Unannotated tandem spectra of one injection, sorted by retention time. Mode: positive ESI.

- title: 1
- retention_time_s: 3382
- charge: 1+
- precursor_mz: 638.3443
mass	INTENSITY
178.869	3
179.859	3
256.032	3
256.923	3
338.027	4
393.092	6
394.094	7
403.915	3
426.306	3
428.001	3
434.275	3
510.911	3
525.184	8
526.189	23
553.132	3
576.262	4
581.253	12
582.252	100
END

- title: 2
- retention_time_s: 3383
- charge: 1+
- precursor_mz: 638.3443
mass	INTENSITY
525.512	1
526.348	3
581.215	15
582.266	77
583.251	4
619.483	1
620.727	9
621.350	100
622.122	4
END

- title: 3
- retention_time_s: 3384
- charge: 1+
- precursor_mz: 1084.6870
mass	INTENSITY
418.217	16
591.671	19
621.436	18
624.418	19
660.461	12
726.372	19
765.594	19
767.575	70
768.748	17
893.854	27
922.597	16
1011.637	38
1027.800	15
1028.980	17
1032.072	15
1040.895	12
1049.786	51
1067.842	100
END

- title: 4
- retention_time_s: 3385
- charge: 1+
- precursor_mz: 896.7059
mass	INTENSITY
410.173	28
464.494	27
562.344	31
586.543	37
600.429	37
678.348	45
767.048	30
798.600	48
811.748	29
822.547	28
836.421	38
840.828	46
852.904	38
853.660	26
860.810	26
878.762	100
879.654	93
880.540	49
END

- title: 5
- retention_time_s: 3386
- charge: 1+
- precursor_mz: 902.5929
mass	INTENSITY
416.259	13
484.457	13
549.491	13
584.488	12
601.630	25
603.632	100
611.580	14
614.285	26
708.796	19
839.855	13
841.456	20
844.932	15
846.521	12
865.006	12
870.606	24
882.752	16
884.827	43
885.809	45
END

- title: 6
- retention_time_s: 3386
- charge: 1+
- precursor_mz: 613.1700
mass	INTENSITY
100.034	3
151.031	3
311.295	7
326.172	3
343.975	3
349.003	3
389.117	4
425.239	3
443.180	12
444.185	35
445.188	28
499.244	15
500.248	81
501.251	100
END

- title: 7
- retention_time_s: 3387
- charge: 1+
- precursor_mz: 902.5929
mass	INTENSITY
455.381	12
456.345	14
470.371	14
546.422	10
592.453	11
601.724	10
603.620	100
605.712	14
621.478	26
623.450	8
629.705	8
842.467	29
846.011	26
860.518	9
870.823	16
872.463	9
884.679	44
885.680	41
END

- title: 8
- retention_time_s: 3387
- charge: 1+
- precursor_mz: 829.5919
mass	INTENSITY
96.036	1
100.986	1
113.026	1
114.912	1
150.117	2
184.075	11
185.078	2
190.088	2
219.176	100
249.202	1
275.048	1
283.269	1
309.281	2
311.298	2
388.172	1
538.544	1
620.444	1
717.282	3
END

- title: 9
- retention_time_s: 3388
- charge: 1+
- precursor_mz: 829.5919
mass	INTENSITY
184.087	3
203.208	6
219.150	100
220.059	4
311.259	2
312.385	3
644.505	4
715.904	2
728.496	4
744.210	2
769.715	5
770.765	5
772.797	7
773.556	29
784.725	2
794.744	5
811.671	7
812.668	4
END

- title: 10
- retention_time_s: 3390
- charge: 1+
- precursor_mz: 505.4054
mass	INTENSITY
95.086	100
106.986	38
108.046	74
123.118	47
137.132	39
350.134	41
354.727	37
376.162	44
383.846	37
384.694	38
388.730	36
END

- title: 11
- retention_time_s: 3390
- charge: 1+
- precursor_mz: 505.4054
mass	INTENSITY
221.122	5
267.262	5
281.349	4
379.366	4
403.288	5
405.435	4
407.387	7
433.422	12
445.306	4
459.496	6
463.450	6
469.517	10
470.309	4
486.545	8
487.512	100
488.357	71
489.009	6
496.803	9
END

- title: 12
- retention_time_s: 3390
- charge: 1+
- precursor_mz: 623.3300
mass	INTENSITY
147.118	3
148.122	1
189.165	1
239.050	1
245.000	3
279.118	1
295.114	1
296.117	1
321.034	1
377.096	2
378.099	2
379.099	1
416.186	1
433.159	11
434.162	21
435.165	10
566.255	1
623.322	100
END

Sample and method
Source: Mus musculus
MS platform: LTQ Orbitrap Velos
Preparation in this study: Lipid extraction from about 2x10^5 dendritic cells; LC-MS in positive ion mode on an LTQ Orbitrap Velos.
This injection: time: 4 h; treatment: West Nile virus wild type (WNV-NY); material: dendritic cells; method: lipidomics, positive mode, LTQ Orbitrap Velos
Project: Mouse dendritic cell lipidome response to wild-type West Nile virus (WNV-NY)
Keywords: omics, proteomics, West Nile virus
Repository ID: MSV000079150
